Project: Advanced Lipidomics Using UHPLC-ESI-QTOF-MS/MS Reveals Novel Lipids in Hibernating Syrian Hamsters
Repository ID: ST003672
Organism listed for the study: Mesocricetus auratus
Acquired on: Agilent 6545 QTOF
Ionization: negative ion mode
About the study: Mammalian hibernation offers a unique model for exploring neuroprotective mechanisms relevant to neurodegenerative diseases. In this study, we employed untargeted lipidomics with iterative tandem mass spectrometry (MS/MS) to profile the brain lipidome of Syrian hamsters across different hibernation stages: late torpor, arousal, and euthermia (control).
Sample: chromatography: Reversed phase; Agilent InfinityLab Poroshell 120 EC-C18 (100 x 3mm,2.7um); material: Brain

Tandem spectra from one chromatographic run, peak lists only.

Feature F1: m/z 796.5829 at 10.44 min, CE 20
796.585:100 776.840:4 774.721:6 743.605:7 717.579:5 716.583:7 714.556:6 704.615:6 693.608:7 621.995:4 621.926:4 610.539:7 606.613:12 578.815:4 527.762:7 527.040:4 468.935:14 467.062:11 438.076:6 400.012:5 321.152:11 310.885:8 309.679:6 309.280:29 281.692:4 280.038:4 270.228:7 78.917:4

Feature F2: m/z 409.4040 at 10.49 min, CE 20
409.404:100 407.389:2 407.154:2 380.734:1 284.886:3 244.052:5 216.092:5 211.014:2 196.050:2 193.151:5 144.071:3 143.150:3 135.118:4 122.967:5 109.977:2

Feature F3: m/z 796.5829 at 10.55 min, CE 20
796.585:100 733.905:9 714.854:8 714.781:4 714.520:7 711.828:7 646.313:3 636.983:4 632.943:6 632.885:10 631.888:3 593.226:7 556.290:6 532.383:5 500.910:6 486.301:22 452.948:8 434.931:5 425.438:3 401.654:9 395.881:12 310.861:3 249.800:13 193.079:7 168.990:4 168.972:16 156.156:8 119.944:14

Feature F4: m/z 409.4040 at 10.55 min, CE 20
409.403:100 407.016:1 406.761:3 406.719:1 372.426:2 359.841:5 322.177:2 320.803:6 290.959:1 259.036:2 244.905:2 217.802:3 207.038:1 203.050:2 203.005:4 202.916:2 186.074:1 185.978:4 168.164:4 161.923:6 160.952:3 147.822:3 114.019:8 93.950:1 93.026:3 61.986:4

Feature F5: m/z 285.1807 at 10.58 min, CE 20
275.827:16 239.216:6 219.967:4 202.921:25 160.944:23 125.069:31 122.967:20 119.052:5 119.034:7 85.995:20 84.903:10 59.014:100

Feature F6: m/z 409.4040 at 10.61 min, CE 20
409.404:100 399.978:1 398.043:4 379.004:1 301.002:3 246.982:7 226.966:2 205.877:5 202.922:3 166.797:1 95.038:1 55.005:4 50.948:6

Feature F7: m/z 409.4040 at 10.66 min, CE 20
409.405:100 405.373:4 391.358:2 389.277:3 386.787:2 373.788:2 336.189:2 327.164:2 325.181:6 244.987:6 226.085:1 204.986:8 202.916:3 162.929:9 142.180:3 137.977:2 124.859:2 67.973:2 63.019:5

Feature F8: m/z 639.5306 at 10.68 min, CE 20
579.544:5 578.548:6 577.754:6 560.709:3 518.547:2 475.998:3 474.907:18 473.908:4 469.327:5 415.268:3 401.250:8 393.168:5 352.030:9 345.252:4 311.166:16 278.040:8 275.694:4 204.101:7 197.122:7 194.109:10 189.828:9 159.892:4 100.076:3 85.105:3 61.989:100

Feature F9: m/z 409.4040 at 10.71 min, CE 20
409.403:100 406.719:1 360.236:4 325.181:7 299.148:4 297.845:5 295.272:3 276.165:4 233.278:1 219.271:2 202.916:4 188.166:1 187.832:5 185.945:2 147.107:2

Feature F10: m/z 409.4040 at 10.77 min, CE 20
409.405:100 369.115:16 327.290:8 325.175:6 314.702:6 306.918:11 297.245:3 293.121:5 256.776:1 247.944:5 229.862:5 203.015:4 201.010:8 197.894:4 191.928:3 175.127:1 171.106:2 143.047:2 141.052:9 139.885:3 101.976:8 94.024:3 48.986:8

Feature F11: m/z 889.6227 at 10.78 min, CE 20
889.624:100 838.151:8 831.364:7 803.055:9 780.846:33 765.926:11 755.039:5 726.943:10 725.149:4 684.135:6 668.596:19 614.470:7 605.262:12 543.772:8 476.962:10 430.749:4 402.324:19 390.053:21 272.283:7 270.924:13 244.948:6 158.826:11 150.149:5 146.964:10 141.014:19 136.942:21 132.038:12 73.994:13

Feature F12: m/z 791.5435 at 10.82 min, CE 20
791.555:88 728.952:44 725.045:38 718.538:56 709.846:30 607.764:35 597.634:42 582.811:69 557.349:59 546.193:31 522.608:54 484.007:52 472.971:29 464.312:43 463.155:59 447.541:34 396.164:68 388.963:100 386.095:57 341.960:66 328.239:40 257.233:92 234.858:59 211.115:32 136.040:32 128.036:32 61.989:55 46.028:52

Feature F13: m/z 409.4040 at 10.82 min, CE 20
409.405:100 407.680:5 406.825:2 396.040:7 389.265:1 343.227:4 319.100:6 318.008:11 282.042:9 246.829:2 236.031:6 234.985:4 216.149:5 202.056:1 186.130:3 184.839:5 177.830:4 177.098:4 155.034:2 144.907:3 141.018:13 140.009:3 114.874:5 59.013:1

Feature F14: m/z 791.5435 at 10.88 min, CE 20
791.543:100 710.880:11 710.326:20 682.932:17 664.926:32 663.798:34 650.303:18 626.214:16 614.263:31 584.598:13 546.298:22 514.913:24 475.801:24 465.390:20 457.859:10 389.423:15 389.360:36 381.365:30 348.728:17 316.263:17 314.141:10 311.161:12 255.230:29 234.139:11 190.816:14 122.968:49 105.867:22 103.976:36

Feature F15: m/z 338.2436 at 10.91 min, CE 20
338.243:100 329.378:13 320.231:10 257.238:8 256.232:4 251.960:6 237.233:6 225.161:6 217.049:4 194.162:2 193.892:5 180.211:4 130.084:13

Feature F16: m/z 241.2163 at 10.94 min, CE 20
223.132:40 220.900:100 198.794:30 160.208:18 47.076:20 46.979:34

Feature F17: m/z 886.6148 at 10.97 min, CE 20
844.440:4 820.907:3 784.569:8 730.576:3 700.847:5 615.633:4 567.252:5 535.891:3 507.104:3 423.169:6 390.355:3 311.208:4 298.181:4 279.788:2 265.281:6 239.116:5 213.038:6 141.016:100 130.943:10 66.045:3 59.013:4

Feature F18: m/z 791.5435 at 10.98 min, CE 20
791.542:63 786.760:53 764.271:65 717.522:64 709.123:31 688.337:21 586.949:19 543.869:20 491.205:23 478.929:100 477.751:73 450.231:16 450.113:34 420.935:25 381.730:43 371.971:60 352.836:25 322.966:39 308.384:56 298.043:29 296.904:44 266.919:36 187.084:19 169.075:18 143.834:32 141.018:29 76.005:71 61.988:49

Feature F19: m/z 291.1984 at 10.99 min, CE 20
291.197:100 202.995:5 185.804:12 173.038:3 147.006:2 139.824:4 126.984:12 100.961:2 97.003:7 79.957:32 79.944:5 69.994:3 67.913:5 50.946:4

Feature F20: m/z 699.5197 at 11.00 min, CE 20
683.613:5 639.344:4 616.590:10 579.106:7 561.309:3 540.194:4 535.377:4 531.821:3 526.354:3 490.928:8 462.298:11 457.478:6 455.115:5 369.148:4 320.218:4 301.056:8 281.248:28 265.010:4 255.234:24 194.230:6 152.993:9 152.199:4 145.036:7 61.986:6 60.018:4 59.034:6 59.014:100 45.953:6

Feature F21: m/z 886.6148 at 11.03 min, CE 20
886.627:6 821.639:2 804.778:2 791.768:2 688.073:4 649.161:5 615.729:3 549.940:3 545.727:4 441.470:3 419.261:3 293.847:2 181.989:3 141.016:100 59.014:6

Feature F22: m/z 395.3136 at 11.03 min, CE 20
393.319:4 390.341:4 388.065:10 300.077:6 283.257:5 248.825:2 190.026:6 174.844:9 162.091:3 152.118:9 147.960:8 111.001:14 90.990:8 78.956:9 65.002:100 64.005:8 59.015:4

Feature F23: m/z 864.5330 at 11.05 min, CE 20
864.543:46 860.167:25 784.258:14 783.534:34 783.110:16 782.531:84 700.533:100 588.309:21 420.863:16 141.018:17 96.959:20 89.939:17

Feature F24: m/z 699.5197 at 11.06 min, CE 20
695.705:9 670.863:6 628.147:8 525.621:13 518.206:9 512.904:10 475.188:7 462.315:6 452.971:8 431.228:10 375.953:5 370.953:16 350.994:14 329.135:6 281.792:8 281.246:100 255.897:6 255.234:76 243.109:12 236.100:8 168.972:13 152.998:14 141.014:7 140.009:15 127.827:6 110.971:7 83.050:5 59.013:77

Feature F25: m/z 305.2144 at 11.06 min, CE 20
305.215:60 268.289:3 252.771:4 182.171:3 142.019:6 141.018:34 101.003:3 100.000:7 80.967:4 79.955:3 59.014:100 54.055:2

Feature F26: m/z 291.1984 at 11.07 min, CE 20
291.198:100 280.859:4 271.029:4 247.173:10 204.091:2 187.880:4 185.852:4 167.120:4 121.948:3 92.959:4 85.009:20 80.967:8 79.957:30 73.106:5 66.974:4 64.951:2 48.925:2

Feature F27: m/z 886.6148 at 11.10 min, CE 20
886.612:6 842.947:2 812.575:3 804.226:2 729.897:2 727.843:4 712.654:3 552.987:2 439.870:3 391.324:3 212.253:3 206.945:2 143.988:2 141.016:100 138.185:3 112.983:9 61.986:5 59.014:9

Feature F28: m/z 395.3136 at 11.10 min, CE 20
378.061:6 347.768:7 335.233:7 326.987:3 311.168:13 305.268:4 283.261:4 279.233:6 255.230:7 246.878:4 230.944:14 199.901:4 174.166:3 166.024:5 65.001:100

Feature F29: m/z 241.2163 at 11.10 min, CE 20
241.213:55 217.874:77 198.930:100 195.992:30 195.170:42 188.891:83 180.939:51 177.228:62 137.109:21 100.967:93 87.075:69 43.931:44

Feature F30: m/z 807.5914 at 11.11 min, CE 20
807.595:100 788.518:11 787.524:7 772.681:2 771.619:27 770.620:8 733.585:2 733.275:5 714.311:2 698.124:2 643.983:3 626.180:4 593.911:3 588.327:3 536.925:4 484.046:2 464.319:3 386.349:2 357.918:2 315.769:2 286.230:3 270.949:2 237.239:2 199.039:2 143.035:4 112.986:8 102.029:2 61.901:2

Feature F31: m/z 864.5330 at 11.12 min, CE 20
859.218:7 802.552:9 783.533:12 782.772:7 782.530:100 701.531:25 700.527:68 516.233:10 402.003:16 357.229:13 342.991:12 281.248:6 135.984:6

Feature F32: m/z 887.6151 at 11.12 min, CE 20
827.391:7 785.417:14 773.677:13 731.591:10 715.866:7 675.750:6 671.745:8 623.147:6 582.542:8 535.193:8 503.356:11 476.097:6 475.983:6 459.152:11 429.015:11 396.988:9 391.764:7 382.699:10 375.177:13 280.126:10 141.017:100 128.072:19 117.015:11 116.973:11 114.934:8 112.986:12 100.930:12 59.015:19

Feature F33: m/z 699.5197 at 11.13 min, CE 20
638.940:6 593.758:3 546.807:9 535.957:10 534.953:6 519.299:7 516.109:7 512.991:5 476.028:12 464.308:7 462.285:5 461.459:3 444.461:3 436.282:13 421.734:6 418.273:6 399.027:6 309.190:5 297.324:10 291.204:5 282.299:7 281.780:4 281.249:100 255.230:42 185.203:5 66.075:5 59.014:92 44.920:5

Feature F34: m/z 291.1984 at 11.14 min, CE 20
291.199:100 289.355:5 268.164:2 263.073:3 258.824:2 248.935:5 194.942:3 158.939:3 154.040:2 147.006:6 111.936:4 100.968:5 94.062:4 79.958:23 49.976:2

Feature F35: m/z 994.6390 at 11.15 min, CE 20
994.633:8 957.032:11 934.621:16 912.617:7 894.584:7 875.603:23 874.596:25 853.564:6 834.624:6 805.989:17 792.600:17 771.617:23 770.614:99 700.525:10 631.516:9 546.637:9 471.030:6 460.934:9 375.890:8 368.414:7 224.026:6 223.019:100 222.048:6 167.013:8 141.017:56 119.033:7 85.006:16 67.936:8

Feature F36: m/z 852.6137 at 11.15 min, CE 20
852.612:45 824.585:4 815.232:3 812.565:5 795.597:3 793.600:12 792.597:100 792.483:3 786.497:3 771.616:9 770.615:29 714.262:4 687.435:3 648.001:3 537.768:4 535.394:3 516.712:4 505.728:7 473.790:3 385.687:5 363.959:6 352.326:3 281.244:7 175.885:7 125.026:7 98.974:6 80.917:26 59.013:3

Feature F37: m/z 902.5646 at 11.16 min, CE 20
693.581:2 391.973:2 363.296:2 349.085:2 131.943:4 131.036:4 130.944:100 100.933:26

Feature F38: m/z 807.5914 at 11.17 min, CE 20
807.594:100 772.618:1 772.257:1 771.755:1 771.618:23 770.615:6 766.849:1 733.585:1 726.534:1 647.613:1 643.490:3 635.721:1 609.553:1 603.605:1 591.560:1 590.554:1 515.302:1 378.447:1 223.020:2 180.060:1 173.960:1 131.041:1 119.034:2 113.023:3 101.024:2 89.025:5 80.115:1 71.013:1

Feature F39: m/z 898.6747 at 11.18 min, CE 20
814.537:2 771.618:3 770.609:2 420.175:2 361.737:3 161.013:2 133.006:3 128.043:2 127.055:100 126.058:17 124.998:3 112.985:7 85.010:3

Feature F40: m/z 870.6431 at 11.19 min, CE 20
770.616:5 595.996:2 116.902:4 100.933:2 99.023:100 98.947:4 98.027:17

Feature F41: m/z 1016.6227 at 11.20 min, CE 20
1016.623:10 959.205:4 957.602:6 956.603:60 956.559:5 913.004:3 874.598:12 852.615:24 810.783:7 806.505:5 793.597:23 792.963:4 792.650:8 792.597:100 770.616:15 607.247:4 518.240:6 514.377:4 443.347:6 437.914:5 358.761:4 347.147:6 330.283:7 244.167:5 234.788:4 217.044:7 204.180:6 173.062:4

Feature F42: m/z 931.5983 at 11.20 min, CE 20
931.597:2 624.242:3 618.750:2 460.084:5 421.182:2 421.006:2 181.945:2 160.982:2 159.976:27 159.040:2 158.975:100 131.946:3 102.933:3 101.935:5 100.933:17

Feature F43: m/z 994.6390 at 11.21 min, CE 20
953.606:5 935.620:5 934.627:17 934.567:4 929.529:6 892.535:4 875.603:6 874.596:35 861.762:6 852.616:4 852.529:4 851.210:7 805.984:4 793.599:8 792.599:12 771.622:8 770.613:93 768.314:6 696.879:4 539.503:5 521.114:5 412.799:4 311.191:7 293.299:7 223.019:100 151.870:4 143.039:7 141.016:40

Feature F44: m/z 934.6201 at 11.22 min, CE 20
924.715:5 898.996:4 876.016:11 875.624:3 875.595:3 874.596:31 856.561:4 852.505:5 793.599:4 793.569:4 792.596:33 791.760:4 771.619:11 770.615:100 685.277:6 580.664:6 568.959:4 558.218:4 409.239:7 403.307:5 369.284:7 325.182:4 185.052:4 173.189:3 162.984:4 158.974:8 141.018:4 136.178:3

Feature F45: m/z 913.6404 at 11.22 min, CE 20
853.623:13 853.554:2 834.333:4 832.547:3 794.603:8 793.599:100 792.584:5 789.942:3 781.034:2 772.624:3 771.617:34 770.616:5 689.040:2 612.568:3 590.563:3 399.651:3 356.263:4 344.994:2 307.001:3 158.974:3 143.035:4 142.072:2 142.019:6 141.016:66 138.148:4 113.989:2 112.983:5 87.009:3

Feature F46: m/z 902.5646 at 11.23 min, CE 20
902.552:4 877.681:3 832.848:2 830.833:2 770.615:2 602.974:3 542.938:4 427.175:4 237.180:2 157.933:3 156.983:7 131.940:7 131.035:14 130.944:100 100.933:27 49.917:5

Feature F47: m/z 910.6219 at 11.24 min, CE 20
910.620:7 770.606:3 139.005:4 112.985:100 68.995:8

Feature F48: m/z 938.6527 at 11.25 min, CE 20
892.475:3 878.635:28 878.577:2 867.089:3 861.990:3 856.551:4 819.614:15 818.611:100 797.635:5 796.628:34 699.845:2 693.965:3 616.565:2 472.419:3 469.930:2 418.130:4 167.008:4 141.016:52 139.007:4 131.954:3 97.030:2 59.013:2

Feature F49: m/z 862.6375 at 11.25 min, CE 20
862.644:8 842.635:8 842.594:4 842.473:4 841.636:3 824.651:11 824.622:8 823.630:14 823.178:3 822.627:100 817.456:7 814.594:2 804.615:27 796.626:5 760.204:3 758.844:8 717.976:3 661.286:4 659.525:3 614.490:4 453.400:3 431.413:3 297.154:17 180.173:4 87.017:3 86.962:3 63.992:11 61.989:13

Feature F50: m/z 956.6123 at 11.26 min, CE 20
956.623:4 888.648:2 874.546:4 792.552:4 459.189:2 412.359:3 374.166:2 159.980:2 159.062:3 158.975:100 158.948:2 156.978:3 101.935:4 100.934:35 41.905:3

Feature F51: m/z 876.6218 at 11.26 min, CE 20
876.623:100 856.205:1 836.637:1 830.372:1 795.842:1 783.119:1 770.610:1 677.142:1 602.026:1 564.541:2 502.293:2 397.313:2 395.832:2 376.198:1 312.173:1 311.168:48 309.294:1 215.914:1 127.035:1 99.920:1 78.918:8
